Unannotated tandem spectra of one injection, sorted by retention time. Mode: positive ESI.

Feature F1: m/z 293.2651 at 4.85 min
95.9146 | 11 / 112.9492 | 9 / 118.0954 | 9 / 119.9997 | 7 / 120.0498 | 7 / 135.0274 | 11 / 142.1234 | 10 / 151.9579 | 9 / 159.9776 | 7 / 160.1319 | 100 / 161.1345 | 9 / 162.0609 | 8 / 165.0924 | 8 / 176.0542 | 8 / 197.0408 | 9 / 201.1236 | 8 / 205.1570 | 8 / 228.2518 | 10 / 233.1121 | 9 / 235.1248 | 7 / 274.2233 | 8 / 284.1622 | 10

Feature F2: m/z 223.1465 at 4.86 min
121.0265 | 83 / 133.0896 | 98 / 149.0234 | 100 / 153.9515 | 74 / 175.1101 | 74 / 176.9955 | 85 / 202.0221 | 41 / 214.1065 | 85 / 216.1348 | 72 / 221.2008 | 67

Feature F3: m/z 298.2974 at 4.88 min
102.0598 | 41 / 107.0841 | 41 / 123.1086 | 36 / 125.1329 | 36 / 132.0172 | 33 / 132.0949 | 40 / 139.1069 | 35 / 147.1126 | 52 / 159.1152 | 32 / 161.1349 | 45 / 162.1368 | 28 / 167.1313 | 45 / 170.9972 | 31 / 189.1650 | 33 / 239.1485 | 25 / 239.2100 | 39 / 253.0462 | 36 / 254.2379 | 44 / 280.2600 | 100 / 281.2631 | 42 / 282.2530 | 30 / 292.8593 | 47

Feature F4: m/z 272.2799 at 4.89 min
135.0458 | 48 / 152.9332 | 69 / 159.0249 | 73 / 167.0696 | 85 / 175.8244 | 63 / 179.0373 | 71 / 199.0909 | 96 / 211.9594 | 100 / 213.1490 | 54 / 229.2147 | 79 / 230.2161 | 81 / 233.0754 | 94 / 246.0108 | 40 / 270.2827 | 81

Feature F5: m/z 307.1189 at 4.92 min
105.9113 | 47 / 134.0578 | 33 / 143.0115 | 24 / 143.0475 | 32 / 147.0426 | 37 / 160.1511 | 49 / 188.9597 | 35 / 200.9936 | 43 / 218.0611 | 52 / 219.0997 | 43 / 229.0912 | 46 / 232.1314 | 33 / 241.1098 | 45 / 260.1454 | 44 / 263.1552 | 25 / 267.1086 | 44 / 269.1877 | 30 / 287.1960 | 33 / 289.2197 | 43 / 291.1861 | 38 / 305.1572 | 30 / 305.2072 | 100

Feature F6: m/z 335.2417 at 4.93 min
86.9449 | 64 / 112.0921 | 47 / 151.0929 | 70 / 159.0173 | 64 / 177.9020 | 49 / 183.0538 | 56 / 193.0495 | 54 / 203.0869 | 50 / 208.0286 | 70 / 224.1063 | 51 / 238.2414 | 73 / 244.9880 | 69 / 245.1375 | 71 / 253.1981 | 53 / 257.1177 | 67 / 259.1288 | 66 / 283.1564 | 51 / 291.1657 | 49 / 301.2108 | 74 / 314.2705 | 54 / 319.2043 | 57 / 333.2036 | 100

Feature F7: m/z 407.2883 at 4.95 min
101.0610 | 54 / 121.1009 | 66 / 123.0821 | 57 / 173.8955 | 61 / 192.0417 | 58 / 212.2406 | 65 / 214.2429 | 52 / 220.9654 | 47 / 267.1542 | 56 / 285.9361 | 52 / 289.1657 | 48 / 318.2025 | 71 / 331.1869 | 58 / 332.0313 | 80 / 364.1474 | 62 / 365.1963 | 61 / 378.1292 | 62 / 391.2319 | 56 / 391.2870 | 52 / 405.1906 | 48 / 405.2555 | 100 / 407.2924 | 66

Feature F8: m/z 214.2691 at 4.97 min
111.0893 | 77 / 125.9870 | 65 / 128.9845 | 69 / 135.0412 | 38 / 177.1570 | 35 / 183.0943 | 100 / 189.0775 | 32 / 197.1162 | 49

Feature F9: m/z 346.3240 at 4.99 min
95.0860 | 56 / 107.0511 | 38 / 110.0617 | 40 / 131.0813 | 41 / 132.0194 | 53 / 145.0488 | 53 / 150.9658 | 34 / 162.0202 | 36 / 184.9110 | 36 / 223.1510 | 45 / 227.1986 | 100 / 228.2034 | 46 / 241.2275 | 50 / 249.1075 | 50 / 250.9894 | 44 / 284.1854 | 42 / 305.1368 | 47 / 318.1775 | 46 / 320.0368 | 36 / 329.2068 | 38 / 344.2794 | 44 / 344.3569 | 42

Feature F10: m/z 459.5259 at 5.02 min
92.9748 | 15 / 128.0616 | 11 / 133.0802 | 13 / 155.9852 | 11 / 156.8737 | 10 / 225.1531 | 11 / 228.2303 | 11 / 228.2657 | 10 / 230.2460 | 100 / 231.2511 | 34 / 231.2770 | 14 / 239.0590 | 11 / 289.1281 | 12 / 307.1841 | 10 / 309.1440 | 10 / 331.1757 | 10 / 351.2487 | 10 / 366.1626 | 10 / 385.1422 | 13 / 425.2540 | 10 / 435.2975 | 12 / 457.2903 | 17

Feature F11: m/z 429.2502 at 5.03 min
123.0754 | 39 / 132.0399 | 39 / 226.0857 | 39 / 252.1255 | 42 / 260.9354 | 38 / 268.0394 | 44 / 299.1177 | 40 / 299.1487 | 36 / 311.1558 | 42 / 313.1353 | 35 / 327.1490 | 100 / 328.1765 | 39 / 354.9697 | 49 / 359.1815 | 37 / 359.9854 | 42 / 371.1299 | 38 / 371.2296 | 40 / 371.2588 | 35 / 386.1682 | 68 / 413.1747 | 44 / 426.3217 | 41 / 427.2424 | 75

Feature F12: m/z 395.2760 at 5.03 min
93.0803 | 52 / 110.0596 | 42 / 123.0818 | 57 / 141.0713 | 44 / 205.0850 | 43 / 267.0140 | 43 / 275.1827 | 46 / 294.9402 | 56 / 298.0414 | 45 / 300.1305 | 45 / 301.0690 | 48 / 309.2000 | 47 / 331.0779 | 48 / 331.2300 | 46 / 334.2212 | 42 / 335.2168 | 43 / 336.2252 | 46 / 376.2387 | 57 / 380.1089 | 43 / 393.1945 | 43 / 393.2234 | 100 / 393.2653 | 46

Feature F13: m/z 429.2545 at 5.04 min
147.1194 | 51 / 171.0983 | 47 / 205.1192 | 38 / 208.1257 | 49 / 249.1475 | 48 / 268.9814 | 57 / 275.1558 | 46 / 278.9586 | 47 / 285.2055 | 42 / 293.2469 | 41 / 295.1961 | 38 / 327.1519 | 100 / 327.2717 | 47 / 363.2469 | 42 / 364.9786 | 56 / 386.1108 | 39 / 390.1924 | 63 / 394.1926 | 63 / 409.2657 | 48 / 411.2892 | 41 / 412.2180 | 56 / 416.1954 | 45

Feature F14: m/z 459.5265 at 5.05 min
133.0868 | 43 / 146.1122 | 46 / 173.0772 | 53 / 206.2438 | 43 / 230.1763 | 46 / 230.2479 | 100 / 231.2403 | 46 / 231.2615 | 43 / 232.2522 | 47 / 232.8318 | 43 / 279.0384 | 51 / 293.0289 | 54 / 331.2403 | 46 / 335.1782 | 49 / 359.2074 | 57 / 370.1982 | 64 / 371.2136 | 47 / 382.0663 | 43 / 397.2712 | 49 / 398.2803 | 58 / 442.3882 | 53 / 443.3849 | 59

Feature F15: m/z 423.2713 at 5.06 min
133.0959 | 62 / 145.0915 | 43 / 205.8580 | 44 / 207.0504 | 67 / 225.1854 | 39 / 235.1269 | 43 / 288.0524 | 49 / 293.9355 | 41 / 303.9273 | 52 / 347.2202 | 41 / 351.1398 | 61 / 363.0040 | 44 / 366.1731 | 40 / 379.2045 | 74 / 384.2046 | 100 / 391.1952 | 66 / 403.2686 | 46 / 405.2653 | 51 / 407.2348 | 56 / 407.2881 | 56 / 421.2287 | 49 / 421.2474 | 49

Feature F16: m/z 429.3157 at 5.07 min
109.0969 | 78 / 119.0810 | 78 / 139.1088 | 75 / 173.1085 | 95 / 190.1620 | 84 / 201.1058 | 80 / 219.0460 | 76 / 257.1137 | 84 / 262.0966 | 84 / 292.6779 | 96 / 293.2093 | 91 / 293.2467 | 82 / 321.8505 | 100 / 334.0421 | 71 / 337.8978 | 98 / 347.2276 | 73 / 372.2724 | 89 / 377.8802 | 73 / 381.7043 | 93 / 414.2588 | 80 / 415.2091 | 80 / 421.2325 | 80

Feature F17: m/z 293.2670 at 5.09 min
109.1012 | 8 / 127.0994 | 7 / 132.9148 | 8 / 138.0408 | 10 / 142.1202 | 15 / 154.1264 | 8 / 157.0110 | 8 / 160.1323 | 100 / 161.1356 | 20 / 172.0943 | 8 / 188.0386 | 9 / 219.0758 | 8 / 219.1170 | 8 / 235.0876 | 7 / 253.2103 | 7 / 257.1269 | 8 / 261.1795 | 7 / 263.0814 | 8 / 273.2052 | 12 / 273.2283 | 9 / 275.1891 | 8 / 280.9868 | 7

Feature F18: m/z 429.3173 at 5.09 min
146.9289 | 100 / 167.0307 | 63 / 195.0980 | 55 / 234.9625 | 71 / 255.0631 | 52 / 325.1297 | 52 / 331.0740 | 62 / 368.6876 | 75 / 369.1960 | 56 / 371.2523 | 66 / 374.1761 | 55 / 375.2432 | 64 / 377.2737 | 49 / 387.2264 | 47 / 388.2453 | 51 / 391.2902 | 51 / 396.2027 | 70 / 408.7669 | 53 / 412.2588 | 62 / 427.1682 | 47 / 427.2375 | 70 / 427.2649 | 60

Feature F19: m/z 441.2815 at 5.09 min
137.0933 | 77 / 151.0707 | 64 / 214.1405 | 72 / 225.1170 | 74 / 249.1448 | 64 / 265.1083 | 62 / 269.0893 | 84 / 279.2281 | 62 / 283.0890 | 67 / 290.1812 | 66 / 313.1985 | 82 / 318.2551 | 64 / 323.9896 | 100 / 385.2278 | 67 / 406.2641 | 80 / 417.2236 | 84 / 421.2903 | 97 / 423.2860 | 80 / 427.2669 | 79 / 427.7031 | 84 / 439.2085 | 97 / 439.2756 | 66

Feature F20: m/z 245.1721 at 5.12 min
113.0929 | 71 / 115.0569 | 59 / 134.9995 | 49 / 157.9924 | 74 / 181.1282 | 100 / 198.0811 | 54 / 202.1236 | 67 / 217.0013 | 59 / 229.1211 | 63 / 229.1784 | 47 / 229.1995 | 99 / 243.0480 | 56

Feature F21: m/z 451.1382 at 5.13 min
105.0680 | 62 / 109.1012 | 70 / 131.0105 | 77 / 135.1127 | 67 / 155.0123 | 85 / 169.9914 | 64 / 171.0569 | 84 / 185.1165 | 84 / 249.1418 | 57 / 261.0253 | 70 / 277.2133 | 58 / 327.1785 | 57 / 331.1430 | 55 / 338.2901 | 61 / 351.1778 | 90 / 356.8957 | 59 / 361.3307 | 67 / 378.2796 | 64 / 389.1989 | 71 / 390.1654 | 100 / 432.2302 | 61 / 449.2886 | 59

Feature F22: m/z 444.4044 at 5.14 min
99.0424 | 47 / 113.0569 | 67 / 153.0881 | 51 / 179.1809 | 48 / 180.0797 | 64 / 181.1067 | 53 / 190.0691 | 48 / 211.1631 | 56 / 242.1118 | 63 / 276.2070 | 69 / 283.9369 | 48 / 298.9421 | 47 / 323.2737 | 49 / 328.2089 | 49 / 354.1639 | 54 / 370.1719 | 74 / 382.2107 | 54 / 401.1620 | 54 / 408.3006 | 58 / 425.2350 | 56 / 442.2339 | 51 / 442.3618 | 100

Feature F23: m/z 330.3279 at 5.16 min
119.0812 | 9 / 139.0059 | 8 / 143.1066 | 8 / 148.0844 | 8 / 159.1150 | 7 / 165.1290 | 7 / 177.1249 | 8 / 198.0950 | 8 / 211.2082 | 11 / 227.1792 | 7 / 229.1934 | 8 / 230.9865 | 10 / 255.2059 | 17 / 264.2696 | 7 / 269.1745 | 12 / 273.2161 | 23 / 290.2473 | 13 / 294.2787 | 100 / 295.2803 | 26 / 296.2797 | 12 / 312.2865 | 10 / 319.6628 | 7

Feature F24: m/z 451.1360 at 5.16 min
113.0612 | 56 / 114.8883 | 51 / 151.0341 | 72 / 198.1342 | 57 / 208.1174 | 63 / 221.1012 | 63 / 224.9679 | 56 / 227.1282 | 51 / 235.1000 | 56 / 235.1274 | 53 / 267.2026 | 61 / 352.3386 | 69 / 396.7340 | 68 / 407.2196 | 64 / 414.2212 | 68 / 432.3254 | 60 / 436.2571 | 65 / 448.2051 | 53 / 448.2768 | 52 / 449.1978 | 88 / 449.2367 | 100 / 449.2779 | 52

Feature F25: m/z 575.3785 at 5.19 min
125.0958 | 97 / 171.1025 | 52 / 179.0103 | 53 / 199.0961 | 58 / 227.1247 | 73 / 232.1462 | 53 / 298.1923 | 61 / 317.1590 | 57 / 321.2051 | 81 / 363.2093 | 53 / 369.2211 | 72 / 387.2383 | 81 / 388.2385 | 91 / 415.2278 | 81 / 526.4973 | 65 / 555.3380 | 91 / 557.3292 | 93 / 558.3430 | 100 / 571.7183 | 53 / 572.4054 | 59 / 572.9896 | 52 / 573.3038 | 62

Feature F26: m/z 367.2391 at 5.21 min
106.0811 | 63 / 120.9910 | 36 / 121.0414 | 46 / 122.9295 | 52 / 131.0012 | 58 / 211.0674 | 64 / 220.1934 | 60 / 229.0815 | 57 / 249.1446 | 43 / 253.1911 | 63 / 262.0999 | 54 / 285.1282 | 57 / 287.1346 | 38 / 315.1877 | 29 / 320.1286 | 56 / 320.6665 | 49 / 324.2974 | 47 / 350.2083 | 43 / 361.0881 | 29 / 365.1287 | 100 / 365.1826 | 54 / 365.2313 | 48

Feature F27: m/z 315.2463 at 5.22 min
102.9480 | 64 / 105.0669 | 89 / 111.1184 | 80 / 135.0778 | 100 / 136.1392 | 76 / 173.0928 | 73 / 188.1176 | 55 / 221.0299 | 58 / 232.8804 | 62 / 239.0340 | 84 / 239.2525 | 89 / 241.2173 | 64 / 245.1275 | 85 / 245.2210 | 87 / 254.2446 | 98 / 257.1425 | 91 / 275.1690 | 85 / 275.2878 | 25 / 279.1880 | 78 / 297.2386 | 78 / 307.1208 | 73 / 313.2104 | 85

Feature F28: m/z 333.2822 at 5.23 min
98.0959 | 34 / 121.0962 | 45 / 141.1254 | 35 / 147.1219 | 48 / 149.0982 | 37 / 151.1147 | 40 / 153.1019 | 74 / 159.1149 | 34 / 175.1465 | 40 / 199.1466 | 34 / 200.1533 | 35 / 241.0011 | 37 / 255.2092 | 100 / 255.2379 | 35 / 271.2055 | 37 / 273.2184 | 82 / 275.2021 | 45 / 287.1887 | 40 / 290.2401 | 42 / 308.2345 | 36 / 318.1946 | 36 / 331.1499 | 35

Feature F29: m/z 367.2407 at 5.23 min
107.0818 | 47 / 129.0497 | 52 / 147.0495 | 47 / 209.1780 | 41 / 211.0964 | 45 / 225.1349 | 51 / 243.1376 | 44 / 266.2500 | 38 / 268.2603 | 100 / 279.1582 | 39 / 291.1956 | 46 / 306.2497 | 45 / 307.1600 | 56 / 308.2485 | 41 / 311.2186 | 34 / 321.1515 | 46 / 349.2148 | 55 / 357.1999 | 61 / 365.0890 | 47 / 365.1351 | 53 / 365.1920 | 35 / 365.2402 | 40

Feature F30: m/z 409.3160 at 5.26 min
97.1206 | 70 / 113.0060 | 60 / 149.0909 | 65 / 149.1444 | 82 / 163.9228 | 73 / 168.1513 | 73 / 195.0646 | 60 / 261.1279 | 62 / 263.7587 | 60 / 268.2641 | 68 / 270.2657 | 78 / 305.1675 | 62 / 306.2183 | 60 / 351.2669 | 65 / 364.1389 | 70 / 365.2791 | 75 / 373.1718 | 73 / 373.2448 | 60 / 374.2798 | 70 / 407.1789 | 78 / 407.2081 | 73 / 407.2363 | 100

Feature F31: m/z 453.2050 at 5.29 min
125.0880 | 65 / 133.0592 | 85 / 137.0603 | 80 / 139.1135 | 71 / 193.0904 | 85 / 201.1369 | 96 / 203.1231 | 100 / 237.0442 | 75 / 261.1792 | 76 / 267.0980 | 84 / 280.1597 | 87 / 286.2044 | 67 / 298.0407 | 65 / 310.2325 | 87 / 329.0163 | 65 / 337.1995 | 100 / 348.2853 | 69 / 364.7959 | 71 / 370.1176 | 76 / 393.3118 | 78 / 451.2121 | 84 / 451.2367 | 75

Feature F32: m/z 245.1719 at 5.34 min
107.0919 | 51 / 118.0840 | 42 / 122.9117 | 30 / 135.0014 | 34 / 137.1138 | 65 / 156.0742 | 43 / 183.1043 | 54 / 195.0977 | 58 / 203.9407 | 30 / 207.1448 | 57 / 208.9158 | 36 / 227.1906 | 49 / 236.1502 | 37 / 243.1000 | 100 / 243.2769 | 32

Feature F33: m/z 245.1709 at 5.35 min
115.1338 | 80 / 123.0796 | 71 / 145.0676 | 73 / 182.9780 | 67 / 198.9865 | 67 / 204.0916 | 100 / 205.1363 | 51 / 215.1521 | 75 / 227.0979 | 95 / 243.2337 | 84 / 243.2834 | 85

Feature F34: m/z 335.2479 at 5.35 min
109.0618 | 64 / 121.0392 | 46 / 170.0067 | 100 / 219.0962 | 46 / 223.2813 | 75 / 244.9998 | 48 / 249.1540 | 48 / 256.2084 | 46 / 257.1458 | 57 / 259.0065 | 84 / 265.9513 | 57 / 273.1162 | 74 / 274.1796 | 58 / 275.1094 | 61 / 277.1798 | 59 / 315.2372 | 59 / 316.1955 | 71 / 318.8445 | 52 / 330.8347 | 57 / 333.1430 | 64 / 333.1638 | 52 / 333.2020 | 71

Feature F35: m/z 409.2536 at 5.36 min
204.0603 | 39 / 209.0513 | 34 / 224.2220 | 47 / 250.1351 | 33 / 270.2722 | 33 / 278.1515 | 44 / 290.0590 | 34 / 298.1508 | 48 / 304.1913 | 45 / 304.9857 | 57 / 307.1732 | 39 / 309.1680 | 36 / 333.2209 | 33 / 361.2603 | 46 / 367.2443 | 39 / 369.2492 | 37 / 373.1909 | 34 / 373.2371 | 38 / 380.7875 | 45 / 392.2668 | 35 / 395.1019 | 34 / 407.2360 | 100

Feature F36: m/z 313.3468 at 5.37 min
127.9126 | 37 / 131.0148 | 30 / 142.9420 | 36 / 161.0939 | 38 / 185.0781 | 35 / 204.9822 | 49 / 221.0326 | 48 / 231.2158 | 32 / 245.0743 | 36 / 246.1254 | 45 / 251.1241 | 45 / 252.1406 | 36 / 252.2386 | 39 / 253.2193 | 40 / 255.1326 | 37 / 261.1433 | 46 / 268.2583 | 100 / 269.2716 | 31 / 270.2653 | 36 / 279.2291 | 43 / 294.1982 | 35 / 294.9325 | 41

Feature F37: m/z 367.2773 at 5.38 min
101.0586 | 34 / 121.0982 | 34 / 149.0907 | 44 / 153.0656 | 41 / 166.1750 | 34 / 177.1218 | 33 / 197.0427 | 34 / 213.0378 | 35 / 223.0907 | 34 / 251.1493 | 41 / 267.0686 | 39 / 275.1984 | 32 / 295.7773 | 40 / 305.0245 | 37 / 307.0926 | 32 / 309.1047 | 30 / 321.1902 | 49 / 327.2245 | 32 / 331.1747 | 35 / 365.1501 | 100 / 365.2193 | 53 / 365.2748 | 38

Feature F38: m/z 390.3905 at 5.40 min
102.0894 | 23 / 103.1195 | 23 / 118.0947 | 28 / 132.0966 | 24 / 146.1167 | 27 / 161.0305 | 44 / 166.7988 | 25 / 176.1245 | 26 / 197.2269 | 29 / 219.1605 | 28 / 240.0900 | 32 / 240.2596 | 26 / 284.2945 | 100 / 285.3293 | 28 / 302.2327 | 36 / 303.1710 | 23 / 328.3272 | 58 / 329.3143 | 36 / 332.1928 | 28 / 375.6894 | 26 / 388.2311 | 34 / 388.3304 | 23

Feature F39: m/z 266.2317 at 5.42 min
147.1094 | 60 / 205.0645 | 63 / 209.1169 | 55 / 216.0954 | 77 / 222.1936 | 93 / 223.0518 | 50 / 229.2075 | 100 / 236.9120 | 80 / 242.8360 | 55 / 249.1785 | 73 / 249.2162 | 53 / 255.7970 | 70

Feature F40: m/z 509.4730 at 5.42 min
98.9608 | 24 / 107.0526 | 24 / 107.0835 | 22 / 122.0943 | 20 / 181.0578 | 20 / 182.0902 | 20 / 182.1708 | 18 / 211.1420 | 18 / 245.2298 | 18 / 265.1858 | 18 / 266.2044 | 100 / 267.1170 | 21 / 267.2146 | 18 / 329.2612 | 18 / 393.3307 | 22 / 455.2330 | 20 / 467.7979 | 20 / 471.2780 | 18 / 506.3506 | 20 / 507.2922 | 25 / 507.3107 | 25 / 507.3273 | 19

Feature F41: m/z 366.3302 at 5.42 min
99.0796 | 83 / 117.0524 | 83 / 135.1006 | 81 / 175.1065 | 98 / 192.1785 | 75 / 226.8604 | 83 / 251.1237 | 100 / 282.9708 | 57 / 289.1875 | 89 / 291.1812 | 55 / 299.0545 | 83 / 301.1644 | 83 / 305.1388 | 55 / 309.1742 | 64 / 322.2392 | 62 / 323.1758 | 70 / 331.2213 | 92 / 348.2661 | 89 / 350.2335 | 74 / 360.1991 | 81 / 363.7316 | 74 / 364.2404 | 74

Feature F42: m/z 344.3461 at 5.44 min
123.1123 | 7 / 150.0957 | 5 / 207.2141 | 5 / 220.1071 | 5 / 225.2204 | 14 / 237.2275 | 5 / 242.1107 | 5 / 249.1218 | 5 / 263.2764 | 7 / 276.2642 | 9 / 278.2835 | 16 / 279.2869 | 8 / 290.2848 | 5 / 292.2761 | 5 / 308.2050 | 5 / 308.2948 | 100 / 309.3002 | 23 / 324.2857 | 6 / 326.3006 | 22 / 326.3336 | 5 / 327.3065 | 8 / 329.2790 | 5

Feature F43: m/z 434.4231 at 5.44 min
116.1004 | 32 / 137.0203 | 34 / 146.1237 | 28 / 169.0888 | 30 / 195.7761 | 31 / 211.1651 | 34 / 212.0915 | 33 / 221.1831 | 26 / 237.1476 | 100 / 240.2642 | 35 / 251.1740 | 31 / 284.2926 | 95 / 285.1777 | 30 / 285.3059 | 41 / 319.6542 | 36 / 328.3139 | 35 / 347.8686 | 31 / 369.1333 | 45 / 375.2070 | 32 / 381.2797 | 40 / 389.6960 | 30 / 418.1655 | 40

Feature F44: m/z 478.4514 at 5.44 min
131.1239 | 66 / 146.1201 | 62 / 157.0999 | 76 / 173.1316 | 61 / 187.1084 | 62 / 189.0955 | 100 / 215.1368 | 73 / 228.0128 | 61 / 239.1194 | 65 / 248.8235 | 54 / 259.1786 | 76 / 284.2904 | 66 / 294.1396 | 69 / 304.1348 | 54 / 328.3196 | 93 / 363.1813 | 57 / 388.3535 | 57 / 409.2281 | 58 / 417.6854 | 64 / 421.2233 | 59 / 436.1308 | 65 / 443.2327 | 76

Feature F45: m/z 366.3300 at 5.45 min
121.0629 | 100 / 131.0031 | 50 / 157.1074 | 57 / 161.1264 | 71 / 201.0320 | 66 / 211.0941 | 66 / 217.1028 | 79 / 274.1161 | 73 / 277.1657 | 57 / 293.1779 | 61 / 301.1159 | 57 / 301.1505 | 66 / 305.2360 | 70 / 317.1897 | 84 / 319.1883 | 82 / 319.2834 | 86 / 326.0226 | 80 / 337.6592 | 75 / 350.2333 | 68 / 351.9934 | 73 / 364.1809 | 96 / 364.2478 | 84

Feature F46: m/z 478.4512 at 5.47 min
102.0893 | 81 / 119.0872 | 93 / 133.0933 | 100 / 157.0974 | 81 / 191.1480 | 100 / 199.0954 | 85 / 219.2075 | 73 / 247.1626 | 73 / 249.0276 | 64 / 264.1846 | 68 / 268.1424 | 100 / 292.1973 | 71 / 298.8410 | 88 / 304.1591 | 98 / 328.3032 | 83 / 344.3366 | 75 / 366.2256 | 76 / 387.1818 | 88 / 389.1917 | 71 / 431.1656 | 97 / 453.7437 | 83 / 476.2809 | 83

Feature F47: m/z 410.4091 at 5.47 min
108.0536 | 85 / 123.0350 | 73 / 125.0943 | 73 / 165.1245 | 70 / 194.9750 | 100 / 195.1223 | 75 / 225.1191 | 73 / 229.1923 | 87 / 233.8769 | 68 / 298.3149 | 88 / 309.9514 | 88 / 311.1157 | 85 / 348.9533 | 85 / 348.9830 | 65 / 353.1340 | 72 / 356.1651 | 88 / 362.1315 | 98 / 366.1722 | 70 / 391.1628 | 82 / 393.1687 | 70 / 408.2713 | 68 / 408.3129 | 95

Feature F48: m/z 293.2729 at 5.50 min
102.0873 | 9 / 102.8690 | 8 / 113.8535 | 9 / 122.8718 | 8 / 142.1195 | 9 / 160.0445 | 7 / 160.1317 | 100 / 161.0633 | 7 / 161.1329 | 13 / 169.0527 | 6 / 170.9208 | 7 / 175.1485 | 7 / 199.0842 | 7 / 216.2095 | 6 / 226.9623 | 8 / 248.0308 | 9 / 251.0764 | 7 / 273.2306 | 7 / 275.1907 | 7 / 277.2142 | 6 / 291.1882 | 7 / 291.2389 | 8

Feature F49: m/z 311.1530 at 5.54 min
95.0486 | 27 / 118.0729 | 35 / 123.0924 | 35 / 129.0514 | 38 / 135.0426 | 33 / 142.9354 | 100 / 146.0948 | 27 / 160.9495 | 30 / 163.0671 | 32 / 167.1046 | 40 / 221.0320 | 53 / 225.1847 | 28 / 247.2093 | 32 / 267.2338 | 28 / 268.1389 | 29 / 271.0209 | 29 / 291.1775 | 28 / 294.1496 | 30 / 294.2179 | 32 / 295.2307 | 41 / 309.1599 | 37 / 309.2159 | 31

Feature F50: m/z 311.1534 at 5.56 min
78.9164 | 42 / 94.9924 | 22 / 135.0428 | 27 / 142.9397 | 100 / 149.1003 | 38 / 159.0416 | 36 / 170.1984 | 40 / 207.1388 | 42 / 234.9435 | 43 / 238.0928 | 43 / 241.0468 | 29 / 254.2366 | 24 / 267.2732 | 31 / 270.2715 | 40 / 292.9260 | 24 / 293.2463 | 23 / 294.2183 | 27 / 294.2695 | 24 / 295.2330 | 29 / 309.1553 | 37 / 309.1983 | 58 / 309.2688 | 34

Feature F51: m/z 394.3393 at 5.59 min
109.0613 | 64 / 110.0674 | 82 / 131.0007 | 51 / 189.1147 | 66 / 197.1999 | 100 / 199.1375 | 42 / 203.0999 | 49 / 210.9078 | 57 / 237.0988 | 59 / 242.1138 | 64 / 259.9674 | 63 / 275.2144 | 43 / 277.2122 | 50 / 303.1430 | 63 / 311.1147 | 63 / 323.1078 | 42 / 323.2616 | 58 / 342.1539 | 64 / 353.1257 | 42 / 375.1754 | 75 / 377.3504 | 59 / 379.2385 | 49

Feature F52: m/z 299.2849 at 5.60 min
101.0204 | 34 / 105.0625 | 37 / 128.9837 | 39 / 130.0482 | 39 / 149.0054 | 29 / 225.1550 | 37 / 235.2546 | 45 / 236.2171 | 50 / 245.1923 | 51 / 246.1561 | 41 / 252.2602 | 30 / 257.2535 | 32 / 258.2408 | 36 / 259.1306 | 54 / 266.9868 | 29 / 281.0457 | 26 / 282.2813 | 100 / 283.2721 | 40 / 297.2469 | 43 / 297.3190 | 21

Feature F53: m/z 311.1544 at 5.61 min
110.9729 | 54 / 121.0956 | 46 / 142.0791 | 43 / 142.9390 | 100 / 150.9965 | 58 / 151.0748 | 50 / 151.1115 | 53 / 160.1324 | 71 / 167.1070 | 64 / 177.0868 | 45 / 205.1982 | 60 / 221.0289 | 56 / 225.9557 | 43 / 228.9451 | 68 / 239.1653 | 49 / 268.1747 | 65 / 277.2151 | 44 / 291.1773 | 45 / 295.2393 | 54 / 296.1804 | 63 / 309.1209 | 87 / 311.1588 | 49

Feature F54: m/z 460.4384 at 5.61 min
101.0823 | 63 / 114.0891 | 83 / 125.0942 | 75 / 130.0775 | 78 / 133.1046 | 77 / 177.0021 | 68 / 211.0781 | 70 / 214.1802 | 70 / 245.0611 | 67 / 251.0035 | 68 / 301.1812 | 82 / 310.3094 | 90 / 321.2106 | 82 / 327.1443 | 97 / 355.1213 | 63 / 383.2208 | 63 / 397.1678 | 63 / 410.2549 | 73 / 426.2740 | 88 / 457.3791 | 67 / 458.2903 | 65 / 458.3329 | 100

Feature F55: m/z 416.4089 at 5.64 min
78.0260 | 34 / 100.0565 | 34 / 136.0807 | 39 / 184.0800 | 34 / 191.1809 | 32 / 221.2362 | 48 / 255.2368 | 52 / 280.2321 | 36 / 282.1375 | 37 / 282.9872 | 50 / 284.2307 | 38 / 310.3064 | 100 / 325.2673 | 32 / 354.2635 | 40 / 355.1328 | 34 / 360.0929 | 40 / 381.3300 | 36 / 384.8590 | 33 / 398.3468 | 40 / 414.1056 | 49 / 414.2292 | 61 / 414.3594 | 52

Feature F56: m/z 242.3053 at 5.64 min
123.1122 | 64 / 135.1167 | 58 / 161.9762 | 53 / 162.1257 | 100 / 183.0931 | 57 / 189.8075 | 57 / 193.8843 | 49 / 197.1037 | 54 / 199.1092 | 51 / 225.0324 | 66

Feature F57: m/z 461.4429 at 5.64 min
120.0882 | 42 / 132.0987 | 52 / 135.0820 | 37 / 227.8264 | 58 / 231.0518 | 41 / 269.2415 | 38 / 276.1857 | 42 / 310.3122 | 100 / 328.9395 | 38 / 337.1121 | 61 / 343.6756 | 53 / 354.3322 | 49 / 355.1227 | 37 / 373.1310 | 46 / 378.1422 | 42 / 380.3086 | 38 / 397.1443 | 38 / 398.3605 | 39 / 419.1670 | 56 / 447.2596 | 50 / 459.2390 | 42 / 459.3094 | 41

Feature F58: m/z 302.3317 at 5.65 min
102.9275 | 14 / 117.0545 | 17 / 119.0829 | 12 / 179.1082 | 17 / 195.1557 | 9 / 226.2133 | 12 / 229.1230 | 13 / 234.2027 | 13 / 251.1741 | 12 / 252.2666 | 7 / 254.2745 | 20 / 260.0252 | 15 / 261.0499 | 12 / 266.2784 | 8 / 267.1917 | 12 / 267.2828 | 12 / 283.0812 | 10 / 284.2969 | 100 / 285.2933 | 11

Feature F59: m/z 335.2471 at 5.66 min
127.1079 | 67 / 173.0897 | 56 / 174.1307 | 77 / 193.2393 | 83 / 208.0189 | 60 / 209.1139 | 75 / 219.1368 | 79 / 241.2816 | 35 / 243.0468 | 81 / 245.0018 | 77 / 256.1790 | 100 / 258.2696 | 60 / 266.0284 | 19 / 270.2092 | 77 / 273.0036 | 44 / 273.2241 | 65 / 273.9843 | 56 / 290.2480 | 71 / 301.2058 | 60 / 317.2181 | 52 / 330.3019 | 56 / 333.2008 | 90

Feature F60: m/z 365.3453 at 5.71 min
125.0943 | 78 / 155.0140 | 64 / 167.0377 | 79 / 171.1133 | 72 / 195.0972 | 79 / 199.1767 | 93 / 200.1807 | 83 / 219.0159 | 95 / 237.1447 | 69 / 245.0021 | 71 / 299.1782 | 74 / 305.2116 | 100 / 309.2860 | 71 / 313.2535 | 74 / 319.9495 | 64 / 347.1414 | 69 / 349.2767 | 86 / 352.3070 | 62 / 363.1623 | 78 / 363.2116 | 62 / 363.2419 | 69 / 363.7693 | 67

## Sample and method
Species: Homo sapiens
Mass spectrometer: maXis
Preparation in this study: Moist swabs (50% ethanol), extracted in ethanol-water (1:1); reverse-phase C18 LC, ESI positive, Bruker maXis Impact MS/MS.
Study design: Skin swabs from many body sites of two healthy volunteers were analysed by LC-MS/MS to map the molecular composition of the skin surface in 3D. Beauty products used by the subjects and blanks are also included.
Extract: ethanol-water (1:1)
Method: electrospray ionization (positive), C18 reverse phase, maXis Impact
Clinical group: healthy
Material: skin swab
Data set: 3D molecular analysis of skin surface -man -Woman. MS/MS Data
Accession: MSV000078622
